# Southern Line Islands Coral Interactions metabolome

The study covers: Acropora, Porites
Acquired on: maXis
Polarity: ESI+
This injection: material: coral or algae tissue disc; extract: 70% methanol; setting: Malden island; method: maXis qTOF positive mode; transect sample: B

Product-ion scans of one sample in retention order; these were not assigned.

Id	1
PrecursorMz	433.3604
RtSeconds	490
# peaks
135.0079(63)
155.0442(57)
195.1913(48)
212.0940(54)
245.1574(50)
260.3258(47)
279.2127(48)
307.2983(47)
311.8229(47)
333.3195(49)
339.3611(78)
350.3236(57)
431.4342(90)
433.3610(100)

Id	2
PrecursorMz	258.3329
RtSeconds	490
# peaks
105.0931(42)
117.0917(47)
121.0380(42)
123.1052(70)
125.9683(43)
137.0712(39)
139.0380(46)
151.1848(40)
154.9736(100)
162.0134(38)
165.0602(39)
191.0320(42)
229.1227(46)
256.2632(38)

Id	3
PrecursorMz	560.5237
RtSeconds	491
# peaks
104.1298(41)
145.8412(17)
157.0532(17)
232.9924(17)
235.2553(20)
251.1777(18)
273.0179(21)
335.2920(27)
349.3073(18)
479.4563(17)
501.4363(100)
502.4405(47)
503.4351(24)
560.5217(20)

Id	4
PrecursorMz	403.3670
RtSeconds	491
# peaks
113.0140(37)
114.1191(20)
157.0482(21)
171.1505(23)
181.1834(25)
227.1445(23)
229.1006(24)
237.1734(22)
300.9289(22)
317.3068(27)
363.3687(27)
364.3781(20)
385.3553(100)
386.3612(24)

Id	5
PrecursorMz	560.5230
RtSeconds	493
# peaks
104.1256(32)
134.0999(20)
177.0914(14)
218.1958(15)
335.2864(23)
360.2847(16)
367.2280(16)
374.3493(16)
457.3967(16)
473.4822(23)
501.4351(100)
502.4446(23)
503.4473(28)
557.5062(23)

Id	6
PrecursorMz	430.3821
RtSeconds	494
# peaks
95.0650(42)
113.0246(46)
121.1278(45)
130.0875(57)
166.0924(42)
205.1911(46)
318.2388(82)
335.2847(100)
339.3550(65)
341.3144(46)
349.2738(45)
373.3871(53)
427.4345(50)
430.3850(66)

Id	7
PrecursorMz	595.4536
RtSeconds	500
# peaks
107.1112(8)
139.1413(8)
214.9998(10)
220.1583(9)
331.3330(9)
336.3352(9)
418.3908(9)
552.4247(17)
568.4677(10)
577.4474(14)
578.4409(12)
579.6078(8)
593.4009(39)
595.4572(100)

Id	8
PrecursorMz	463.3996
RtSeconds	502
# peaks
123.0720(30)
145.1257(25)
187.1447(24)
205.1797(26)
247.3031(34)
336.8574(28)
401.3845(26)
436.3138(32)
443.4371(45)
453.3276(41)
461.3652(35)
461.4207(39)
461.4556(58)
463.4021(100)

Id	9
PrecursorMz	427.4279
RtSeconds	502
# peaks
113.0238(30)
125.0473(23)
158.9924(26)
183.1283(29)
201.1652(25)
220.9831(26)
222.1593(33)
223.1781(24)
241.2061(26)
242.0755(23)
291.2568(23)
318.2292(45)
368.1898(23)
427.4269(100)

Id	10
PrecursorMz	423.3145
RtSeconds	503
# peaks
99.0058(13)
121.1256(11)
155.0459(24)
163.1148(11)
203.2313(9)
229.1739(10)
295.2542(11)
305.2674(14)
313.2693(16)
314.2813(13)
331.2847(13)
333.2977(13)
355.3224(11)
423.3129(100)

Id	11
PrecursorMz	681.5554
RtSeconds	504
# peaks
161.1253(37)
248.9712(42)
250.2322(41)
289.1410(43)
296.2546(37)
305.2118(42)
305.2361(44)
351.3107(52)
371.2977(44)
377.3265(39)
579.4545(51)
629.3972(41)
679.6068(44)
681.5531(100)

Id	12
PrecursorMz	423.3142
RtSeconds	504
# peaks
73.9624(9)
123.1421(16)
191.1413(10)
194.1554(10)
222.1593(9)
249.1628(9)
295.2582(12)
305.2709(9)
305.8275(10)
313.2694(15)
331.2823(18)
331.3817(9)
377.2393(10)
423.3124(100)

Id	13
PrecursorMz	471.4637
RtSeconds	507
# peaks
169.0607(13)
171.1348(13)
190.1519(14)
195.0829(14)
203.1490(22)
217.2324(15)
247.2186(13)
262.1306(13)
267.2178(13)
341.3834(15)
353.2580(15)
374.3300(13)
411.4536(15)
471.4630(100)

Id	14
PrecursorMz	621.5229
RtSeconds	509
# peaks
235.1752(13)
339.2892(12)
340.1680(10)
423.3071(11)
506.4111(10)
559.5554(13)
560.4771(11)
561.4850(12)
563.4644(12)
564.4733(10)
588.3497(15)
589.3609(15)
619.3854(100)
621.5161(44)

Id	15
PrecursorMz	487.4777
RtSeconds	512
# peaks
145.1329(17)
187.1419(26)
205.2424(17)
237.1611(17)
258.1849(20)
279.2625(17)
330.3028(18)
377.3198(32)
401.3913(23)
423.3194(28)
429.4186(20)
485.4719(44)
485.4773(45)
487.4793(100)

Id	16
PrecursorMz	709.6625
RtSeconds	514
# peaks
226.9915(19)
288.9833(19)
319.2656(18)
323.2184(35)
376.3236(22)
377.3193(100)
378.3371(19)
379.3376(24)
405.3234(19)
415.3590(18)
422.3534(20)
424.3602(18)
577.3673(21)
653.6355(21)

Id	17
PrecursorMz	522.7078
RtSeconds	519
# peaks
123.1427(15)
192.1757(23)
193.1803(10)
199.1798(11)
203.1348(10)
264.2586(12)
276.2173(10)
363.3666(10)
456.3670(12)
462.4593(10)
479.3586(12)
492.3777(11)
520.3845(10)
522.7058(100)

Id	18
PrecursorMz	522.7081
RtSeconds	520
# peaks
184.1074(14)
205.1911(14)
205.2396(14)
236.0681(15)
238.2260(13)
239.2193(16)
259.2029(13)
265.1783(13)
294.1992(13)
337.2703(15)
479.3619(20)
480.3747(17)
481.3476(46)
522.7045(100)

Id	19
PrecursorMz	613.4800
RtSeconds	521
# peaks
95.1038(65)
195.1607(65)
209.1763(94)
215.2684(65)
239.2193(67)
263.2037(76)
297.2719(90)
299.1256(69)
301.2742(80)
411.4132(65)
472.5596(80)
610.4742(100)
610.6874(74)
611.6256(92)

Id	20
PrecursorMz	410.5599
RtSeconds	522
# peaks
95.1077(64)
105.0896(66)
109.1219(62)
123.1007(61)
127.0497(61)
149.1651(72)
156.0172(72)
168.1044(65)
184.0642(62)
221.1606(62)
246.2088(65)
250.2322(65)
309.2798(66)
351.2454(100)

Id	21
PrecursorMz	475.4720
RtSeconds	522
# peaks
109.1353(40)
116.0778(34)
137.0152(34)
177.1020(31)
191.1070(30)
197.0841(34)
341.3730(59)
361.2752(31)
361.3925(30)
375.3435(33)
390.3527(32)
403.2796(33)
414.3171(31)
473.4960(100)

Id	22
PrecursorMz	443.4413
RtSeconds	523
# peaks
109.1229(17)
165.2008(15)
205.2396(15)
215.0757(15)
226.1945(21)
235.1759(18)
237.1831(15)
282.1906(20)
342.2048(17)
401.3220(20)
402.2836(16)
441.3506(19)
441.4464(88)
443.4431(100)

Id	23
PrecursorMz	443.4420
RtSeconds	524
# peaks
110.1253(15)
120.9898(16)
149.0168(16)
151.1400(17)
164.1816(15)
167.0043(14)
197.1204(29)
201.1284(14)
293.2883(15)
295.2687(19)
335.2300(21)
401.3185(14)
441.4466(89)
443.4431(100)

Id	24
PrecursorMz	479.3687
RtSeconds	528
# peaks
107.0741(17)
135.1391(18)
163.1834(18)
165.1573(18)
184.1101(27)
189.2034(17)
200.1586(27)
263.2080(20)
332.3426(19)
366.2522(18)
423.3133(23)
477.3775(24)
477.4178(24)
479.3675(100)

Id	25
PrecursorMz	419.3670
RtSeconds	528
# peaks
118.8667(42)
119.1110(43)
123.0610(39)
123.1007(43)
125.1275(50)
135.1438(48)
151.1823(45)
155.0417(75)
201.2075(42)
245.2010(39)
285.2382(63)
318.2385(43)
359.3521(44)
419.3608(100)

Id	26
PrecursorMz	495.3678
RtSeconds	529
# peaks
109.1232(28)
127.1420(28)
179.1049(26)
197.0952(26)
251.1840(26)
319.2229(26)
322.9393(26)
333.3485(26)
392.9841(30)
435.3247(26)
474.0757(25)
493.3894(26)
493.4402(37)
495.3720(100)

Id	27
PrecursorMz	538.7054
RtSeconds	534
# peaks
123.1479(17)
161.1632(15)
183.1148(16)
190.1574(14)
198.0129(13)
221.1558(13)
233.2750(13)
241.1597(14)
395.3512(14)
495.3660(30)
520.6916(21)
521.7021(14)
536.7242(77)
538.7068(100)

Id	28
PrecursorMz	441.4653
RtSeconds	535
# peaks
109.1249(73)
121.0905(44)
127.1358(40)
149.1626(38)
155.1408(40)
161.1657(43)
163.1885(41)
179.1848(40)
181.0878(100)
191.2156(39)
219.2201(68)
242.2551(40)
404.8169(44)
441.4647(98)

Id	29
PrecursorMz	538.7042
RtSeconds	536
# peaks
102.0934(15)
123.1051(15)
149.1699(16)
151.1798(17)
163.1427(16)
178.1923(16)
304.1520(15)
350.3385(17)
495.3669(19)
496.3717(20)
520.6800(18)
535.3734(17)
536.7263(100)
538.7077(93)

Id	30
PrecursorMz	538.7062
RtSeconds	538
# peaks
126.0935(12)
219.2113(11)
223.1513(13)
236.1757(28)
251.2660(11)
264.1788(14)
319.2299(13)
364.4032(12)
455.4428(15)
495.3634(16)
520.6852(13)
535.4240(15)
536.7242(39)
538.7042(100)

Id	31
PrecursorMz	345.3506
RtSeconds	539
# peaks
105.0908(77)
133.1264(41)
147.1455(70)
149.1626(64)
157.1311(52)
161.1649(100)
171.1471(42)
183.1525(41)
202.2167(45)
203.1887(46)
209.1187(40)
227.2374(48)
240.2857(53)
251.1051(44)

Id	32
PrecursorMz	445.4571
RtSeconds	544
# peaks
107.9879(15)
121.1343(16)
141.1607(16)
161.0924(18)
175.0445(20)
247.1466(16)
277.1941(19)
285.3525(21)
303.2987(18)
307.1517(16)
359.1219(18)
443.3553(24)
443.3967(30)
445.4632(100)

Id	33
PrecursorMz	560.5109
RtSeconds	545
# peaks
179.1084(18)
197.1218(57)
236.1777(15)
239.1405(15)
254.1946(17)
388.3299(12)
448.3625(30)
451.3207(13)
500.4788(24)
501.4788(9)
503.4397(15)
557.5370(15)
558.4936(38)
560.5111(100)

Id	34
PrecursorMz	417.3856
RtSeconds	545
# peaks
121.0905(30)
147.0141(29)
155.0962(33)
172.1518(31)
225.1240(31)
232.2092(29)
233.1321(29)
321.2853(30)
323.2935(32)
355.2810(34)
385.3509(100)
415.3265(34)
415.4368(30)
417.3824(53)

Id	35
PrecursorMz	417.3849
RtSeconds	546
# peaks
124.0832(58)
139.1108(58)
198.1810(63)
207.1374(62)
211.1876(64)
216.1688(82)
235.1789(95)
237.9403(73)
251.2250(59)
268.1035(59)
385.3547(91)
415.2454(58)
415.3292(72)
417.3840(100)

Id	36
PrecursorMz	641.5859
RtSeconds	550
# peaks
127.0703(22)
252.1748(23)
262.7054(22)
298.2329(24)
317.2567(24)
413.3531(44)
477.4189(75)
478.4228(49)
498.5733(21)
533.4080(26)
638.6683(39)
639.5331(46)
639.6829(22)
641.5864(100)

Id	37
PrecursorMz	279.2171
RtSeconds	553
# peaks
61.9175(29)
114.0879(29)
121.0518(44)
127.0392(31)
149.0527(100)
161.0225(30)
163.0394(24)
165.1430(27)
185.1497(23)
188.1464(23)
203.1332(21)
205.1552(23)
207.0269(21)
246.1758(26)

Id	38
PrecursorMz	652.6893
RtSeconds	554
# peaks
169.0958(11)
227.0009(18)
263.1832(16)
265.1985(19)
274.2106(13)
279.1453(11)
283.2508(13)
285.3383(12)
292.2192(27)
309.2735(14)
310.2293(17)
413.3568(12)
650.6140(15)
652.6915(100)

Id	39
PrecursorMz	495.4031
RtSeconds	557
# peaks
109.1258(68)
110.1324(71)
112.1427(65)
163.1854(67)
183.1521(61)
201.0605(71)
219.2319(66)
221.2406(70)
353.2039(89)
360.4169(100)
433.3825(63)
493.3929(79)
493.4104(99)
493.6903(62)

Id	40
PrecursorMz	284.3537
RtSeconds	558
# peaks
96.1079(58)
109.1250(100)
110.1204(52)
140.1804(61)
154.1966(65)
166.1944(56)
175.1441(55)
181.0088(74)
182.2293(69)
184.1501(60)
184.1690(52)
201.0490(60)
219.0666(75)
256.1866(59)

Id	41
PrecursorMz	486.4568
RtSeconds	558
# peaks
197.1591(3)
214.2151(3)
215.1571(3)
258.0729(3)
262.1636(15)
306.9810(3)
365.0957(3)
372.3577(3)
374.3110(49)
375.3139(22)
417.3583(3)
469.3089(3)
484.4741(4)
486.4614(100)

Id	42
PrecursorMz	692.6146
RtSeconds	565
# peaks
137.1667(11)
152.1162(10)
227.0011(25)
284.2104(16)
352.9699(11)
360.4032(13)
386.2891(10)
581.4556(11)
610.5996(15)
632.5814(12)
633.5859(12)
690.6433(11)
690.6882(11)
692.6146(100)

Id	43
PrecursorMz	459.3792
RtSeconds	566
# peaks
133.0922(45)
135.0099(100)
191.0505(82)
203.0667(47)
245.1885(46)
273.2020(56)
276.1181(48)
349.2700(47)
373.4153(66)
389.3976(46)
400.3377(46)
443.4235(50)
457.3547(46)
457.7670(45)

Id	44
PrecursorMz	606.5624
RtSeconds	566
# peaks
226.9989(20)
276.2159(24)
276.2405(18)
277.2317(23)
303.2987(27)
322.2307(69)
323.2303(21)
337.2630(19)
351.2630(23)
364.2664(18)
434.3772(41)
494.4102(20)
603.5936(36)
606.5612(100)

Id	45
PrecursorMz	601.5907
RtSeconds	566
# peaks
121.1387(11)
221.2317(18)
276.2143(18)
279.1893(11)
345.2937(11)
391.3679(12)
433.3501(15)
439.3666(13)
541.5301(12)
543.6165(16)
553.4856(12)
599.5812(16)
599.5876(20)
601.5929(100)

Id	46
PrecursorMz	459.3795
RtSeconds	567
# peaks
121.0869(100)
137.0828(94)
191.0442(92)
203.1859(62)
209.0669(76)
264.1162(63)
298.3103(62)
303.2917(61)
320.2728(70)
336.3936(66)
456.5371(63)
457.3524(75)
457.4147(71)
457.4671(62)

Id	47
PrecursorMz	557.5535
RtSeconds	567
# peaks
181.0922(8)
187.1882(8)
202.1063(8)
265.1977(9)
277.2007(9)
284.3525(77)
289.0022(8)
359.2955(8)
375.3958(11)
418.4151(9)
539.3322(10)
555.5004(13)
555.5539(13)
557.5547(100)

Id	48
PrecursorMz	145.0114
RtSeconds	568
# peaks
103.9783(37)
105.9758(33)
121.9896(72)
131.9856(27)
132.1044(36)
133.9873(100)

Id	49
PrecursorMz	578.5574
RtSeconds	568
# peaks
137.1574(7)
190.0970(5)
249.1973(7)
263.1685(5)
284.3565(9)
293.1895(5)
371.2976(5)
575.5083(6)
575.5436(9)
575.5848(6)
576.5106(9)
576.5894(6)
577.0098(6)
578.5602(100)

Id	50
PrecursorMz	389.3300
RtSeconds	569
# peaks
105.0957(13)
131.9763(13)
149.0507(58)
153.1539(13)
167.0634(15)
172.1597(14)
219.2466(14)
235.1423(14)
275.2159(13)
277.1936(13)
302.2631(13)
375.3550(14)
387.2813(17)
389.3286(100)

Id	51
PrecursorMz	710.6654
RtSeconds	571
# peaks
119.1077(13)
181.1200(17)
226.9957(20)
245.1979(14)
251.1808(14)
262.3080(31)
281.1951(13)
419.3603(15)
516.5756(16)
549.3211(13)
707.6190(37)
708.6087(14)
708.6442(16)
710.6660(100)

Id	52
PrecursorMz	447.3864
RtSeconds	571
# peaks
139.0709(14)
194.1803(15)
235.1484(13)
293.2320(16)
333.3412(13)
387.2890(18)
403.3742(14)
405.3474(14)
445.2691(16)
445.3335(30)
445.3706(17)
445.4147(54)
445.4588(24)
447.3894(100)

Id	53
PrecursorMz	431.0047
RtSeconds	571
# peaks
107.1091(46)
117.1175(44)
123.0610(48)
155.0342(50)
158.9944(100)
175.1024(40)
227.0021(62)
228.0182(49)
309.3288(39)
315.2663(39)
361.3415(41)
401.3060(40)
428.4539(39)
429.4236(39)

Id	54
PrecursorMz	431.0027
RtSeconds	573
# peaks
123.1405(44)
151.0771(39)
159.1174(35)
165.1241(66)
196.1156(35)
202.2054(37)
226.9985(100)
289.2899(44)
389.4055(36)
428.3262(59)
428.3984(40)
429.3106(38)
429.3773(47)
429.4560(63)

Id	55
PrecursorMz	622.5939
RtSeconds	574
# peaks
84.9821(4)
111.1029(5)
151.1749(7)
203.2029(4)
216.9678(6)
226.9958(11)
279.1727(4)
340.4199(7)
350.9535(4)
352.9737(5)
591.0350(5)
614.0614(4)
620.5840(7)
622.5944(100)

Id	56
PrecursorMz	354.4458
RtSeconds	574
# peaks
91.9985(45)
109.1270(71)
114.1148(67)
144.1658(52)
158.1848(100)
169.1176(52)
185.1432(48)
213.2057(58)
225.1927(63)
235.1454(55)
281.1917(50)
282.3379(46)
284.3491(49)
292.2155(50)

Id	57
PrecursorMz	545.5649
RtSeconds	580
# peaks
109.1134(12)
153.0838(19)
159.0088(14)
226.9995(13)
457.5335(22)
479.8615(12)
481.3673(37)
483.5544(24)
485.4970(14)
527.5527(45)
528.5589(14)
543.5585(51)
543.6295(18)
545.5688(100)

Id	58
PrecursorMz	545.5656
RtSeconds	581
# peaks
210.2270(19)
274.9815(17)
403.3302(19)
457.5256(39)
458.5290(18)
473.3868(19)
481.3753(38)
483.5551(34)
485.5041(18)
527.5621(52)
528.5505(24)
543.4891(27)
543.5502(84)
545.5704(100)

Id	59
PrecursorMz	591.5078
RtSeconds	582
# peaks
131.8871(25)
211.1011(28)
235.1759(27)
352.8802(25)
419.3229(29)
466.6550(25)
479.3664(26)
507.3835(26)
529.5677(35)
531.4731(85)
589.4562(39)
589.5756(38)
589.6396(40)
591.5104(100)

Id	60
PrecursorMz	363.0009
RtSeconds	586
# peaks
123.0072(12)
158.9947(40)
226.9945(18)
251.1682(15)
289.2696(14)
302.6681(16)
303.2312(13)
304.2701(15)
306.2419(13)
343.2697(13)
361.1453(13)
361.2393(20)
361.3186(100)
361.3398(52)

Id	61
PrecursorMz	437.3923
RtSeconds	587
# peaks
113.0244(82)
125.1233(17)
163.1128(17)
169.0629(100)
177.2008(17)
191.2276(17)
193.1260(20)
205.2008(18)
273.3028(17)
275.7003(18)
347.2649(18)
369.3437(20)
435.3573(22)
435.4038(19)

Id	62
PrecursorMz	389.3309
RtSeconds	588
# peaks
130.0173(69)
133.1086(60)
135.1395(56)
149.0589(77)
223.1467(68)
260.1960(56)
275.1849(55)
286.3172(56)
314.2025(56)
329.2538(55)
332.2838(68)
333.3461(64)
347.3006(59)
387.3394(100)

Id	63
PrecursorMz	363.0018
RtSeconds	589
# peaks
135.1094(12)
158.9997(42)
223.1646(13)
227.0012(25)
262.2162(12)
300.2824(13)
306.2480(23)
318.2340(13)
320.2648(12)
347.3030(21)
349.7792(13)
361.2563(12)
361.3212(47)
361.3559(100)

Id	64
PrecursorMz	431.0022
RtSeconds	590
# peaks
131.0814(34)
158.9944(100)
191.1798(31)
209.1245(46)
227.0023(59)
247.1466(28)
275.1994(28)
307.2563(29)
329.2726(31)
329.3484(31)
339.2398(28)
361.2525(32)
429.3572(60)
429.4059(46)

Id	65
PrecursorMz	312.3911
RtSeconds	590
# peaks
88.0740(19)
109.1318(27)
111.0651(24)
122.1133(22)
123.1427(20)
184.1506(18)
195.1496(17)
196.1128(20)
224.2737(17)
225.1360(19)
231.9241(20)
254.1993(18)
273.1888(18)
312.3887(100)

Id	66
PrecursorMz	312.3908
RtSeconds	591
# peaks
107.1029(11)
107.9884(10)
110.1190(17)
112.1307(11)
137.1248(11)
147.1496(12)
157.0981(12)
165.1957(13)
175.0682(11)
205.2196(14)
212.9819(11)
254.2088(12)
270.3210(10)
312.3890(100)

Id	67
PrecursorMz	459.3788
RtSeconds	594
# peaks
135.0085(66)
136.1499(29)
137.1084(30)
156.1042(30)
191.0463(56)
235.1820(32)
270.3308(26)
276.1512(25)
345.2567(30)
367.3888(35)
373.3140(28)
457.4150(34)
457.5006(100)
459.3826(58)

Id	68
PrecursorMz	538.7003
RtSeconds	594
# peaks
111.1407(8)
226.2274(7)
275.2258(6)
284.3500(9)
295.2037(6)
481.3566(7)
492.6525(27)
493.6535(23)
494.6521(12)
496.3712(8)
520.6839(12)
536.5132(7)
536.7225(46)
538.7057(100)

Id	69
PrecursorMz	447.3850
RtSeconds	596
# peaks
121.1212(18)
129.1221(14)
167.1766(11)
175.9964(11)
193.1250(11)
221.1251(12)
247.1841(11)
263.2187(13)
385.3429(11)
445.2313(11)
445.3724(29)
445.4233(22)
445.4602(24)
447.3826(100)

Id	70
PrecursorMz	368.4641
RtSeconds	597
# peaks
109.1228(76)
111.1050(85)
125.0830(63)
144.1677(100)
145.1728(97)
158.1830(72)
167.1843(63)
172.2000(85)
227.1474(75)
235.1728(73)
295.2242(78)
296.3539(66)
326.2528(66)
366.2635(72)

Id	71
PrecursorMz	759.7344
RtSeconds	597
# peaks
248.2305(18)
249.1596(18)
272.1305(17)
277.2537(19)
299.1198(19)
360.3980(16)
362.9976(17)
415.1265(20)
420.9644(24)
756.7888(17)
757.6298(18)
757.6653(21)
757.8198(22)
759.7386(100)

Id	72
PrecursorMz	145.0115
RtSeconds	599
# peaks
103.9758(66)
105.8611(14)
105.9757(43)
121.9901(100)
123.9879(31)
131.9873(63)
132.0940(10)
133.8752(6)
133.9885(24)
137.0233(6)

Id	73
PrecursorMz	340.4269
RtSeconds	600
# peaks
102.1117(77)
109.1215(38)
116.1308(94)
123.1415(36)
130.1483(63)
135.0283(57)
138.1604(53)
144.1699(41)
151.1810(39)
163.1898(47)
200.2433(54)
228.2876(49)
297.8144(45)
338.4124(100)

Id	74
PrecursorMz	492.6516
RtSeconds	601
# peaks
123.0620(89)
133.0212(59)
195.1020(58)
207.1398(55)
219.1754(57)
363.2508(56)
375.3838(55)
392.2955(56)
443.3992(57)
472.5353(78)
477.3633(58)
489.4900(85)
490.4821(100)
490.5183(90)

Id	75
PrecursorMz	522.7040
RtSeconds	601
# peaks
124.0946(43)
153.1687(46)
171.1373(47)
192.9533(45)
335.2784(43)
385.3290(46)
417.4970(47)
461.3697(50)
481.3490(46)
482.3688(100)
487.5674(45)
519.4646(88)
520.4771(77)
520.6353(45)

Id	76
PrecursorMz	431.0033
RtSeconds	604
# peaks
90.9892(42)
109.0794(32)
158.9888(100)
193.1137(52)
195.1549(29)
207.1655(32)
262.0191(31)
303.2002(32)
303.2888(29)
331.2403(29)
345.2600(31)
399.2773(31)
413.3594(30)
429.3552(50)

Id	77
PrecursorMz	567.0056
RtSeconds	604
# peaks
158.9902(21)
226.9873(100)
294.9902(24)
362.9839(29)
430.9778(29)
481.3532(24)
520.6594(35)
521.1407(15)
549.6636(14)
563.4688(14)
564.4687(19)
564.7692(22)
565.4221(18)
565.4802(28)

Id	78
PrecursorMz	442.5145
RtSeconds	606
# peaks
98.1093(14)
109.1200(14)
116.0891(100)
117.0920(20)
228.2319(30)
252.3109(59)
270.3259(67)
271.3341(16)
312.3423(90)
312.3761(17)
313.3464(22)
330.3584(28)
331.3634(26)
404.2882(16)

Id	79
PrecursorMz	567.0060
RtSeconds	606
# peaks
226.9887(100)
227.9930(12)
258.1632(10)
284.3383(16)
498.3233(11)
520.6677(39)
521.6711(12)
548.6613(18)
563.4526(11)
563.4825(12)
564.0006(10)
564.4728(17)
564.6853(13)
565.4779(11)

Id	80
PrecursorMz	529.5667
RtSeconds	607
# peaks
160.1538(5)
166.1255(5)
205.1965(6)
265.2363(4)
274.2686(4)
294.2022(6)
307.2525(4)
371.3048(4)
415.3609(4)
471.4625(7)
513.5269(5)
527.4455(5)
527.5504(46)
529.5657(100)

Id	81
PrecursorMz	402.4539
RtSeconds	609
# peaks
95.9839(8)
125.0217(8)
132.1079(32)
133.1114(8)
150.1226(100)
184.9254(8)
287.2003(14)
291.2965(9)
319.1756(8)
331.2736(8)
335.2144(8)
335.2910(8)
360.3299(9)
400.3553(10)

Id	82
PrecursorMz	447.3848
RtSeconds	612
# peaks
107.9850(17)
139.1322(18)
228.8692(18)
237.1943(19)
277.2264(16)
303.3773(17)
390.3822(16)
390.4333(17)
427.2906(29)
427.3770(23)
445.3188(34)
445.3589(41)
445.4107(100)
445.4500(29)

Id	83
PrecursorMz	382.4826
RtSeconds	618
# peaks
107.9840(43)
123.0649(55)
140.1755(43)
149.1228(51)
154.0806(85)
158.1316(45)
158.1835(100)
176.0665(44)
193.1179(52)
260.2172(46)
263.1699(41)
317.9368(45)
344.2844(58)
347.2527(42)

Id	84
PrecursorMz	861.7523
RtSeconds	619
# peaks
155.0979(19)
157.1272(17)
226.9848(29)
382.4680(100)
383.4729(64)
389.2928(15)
497.6642(16)
659.4609(17)
719.9844(17)
857.7452(18)
858.3438(16)
858.7541(18)
858.7921(17)
859.7473(28)

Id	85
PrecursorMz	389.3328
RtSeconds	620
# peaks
139.1363(39)
163.1394(38)
184.9146(38)
184.9416(36)
221.1467(39)
237.1495(37)
237.1894(41)
320.2399(40)
334.3621(50)
345.2702(37)
349.2612(37)
375.4203(36)
387.2475(43)
387.3003(100)

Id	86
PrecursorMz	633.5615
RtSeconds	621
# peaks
113.0798(8)
160.9957(9)
195.0897(9)
226.9901(100)
279.2073(8)
295.2034(9)
366.9631(10)
430.9857(9)
571.6120(10)
629.6629(13)
630.5480(9)
630.6663(14)
631.6037(16)
631.6675(29)

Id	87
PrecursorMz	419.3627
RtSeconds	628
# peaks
131.1110(11)
157.1230(13)
161.1732(11)
193.1214(16)
207.1087(11)
243.2505(11)
277.2404(11)
293.1960(10)
401.3808(11)
404.3341(11)
417.3375(33)
417.3782(15)
417.4624(13)
419.3594(100)

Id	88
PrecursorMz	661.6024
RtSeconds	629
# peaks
165.2034(15)
211.1326(15)
240.0111(14)
269.1562(22)
403.3954(16)
455.4659(15)
556.4630(14)
625.7320(13)
658.6444(32)
658.6844(22)
659.5867(25)
659.6503(31)
659.6732(30)
661.6021(100)

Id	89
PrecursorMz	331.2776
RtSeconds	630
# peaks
95.1065(67)
107.9871(55)
110.0905(58)
130.0154(56)
135.1398(60)
161.1333(84)
202.1632(52)
204.1065(53)
211.1734(51)
262.0692(56)
282.2740(56)
289.2287(78)
296.2543(62)
329.2595(100)

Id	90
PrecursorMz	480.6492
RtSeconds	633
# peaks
156.9990(100)
163.1982(42)
181.1242(40)
228.2864(43)
256.3179(47)
368.3914(42)
418.2887(42)
449.3458(85)
450.3523(50)
451.3559(62)
465.6714(40)
477.9588(44)
478.4352(47)
478.8774(39)

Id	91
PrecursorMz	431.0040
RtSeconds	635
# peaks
65.9091(30)
159.0021(100)
162.0120(27)
163.0219(28)
205.1531(27)
227.0035(45)
281.2016(29)
306.7194(28)
373.2572(32)
373.2864(27)
373.3803(35)
375.2889(27)
428.2867(32)
429.3817(68)
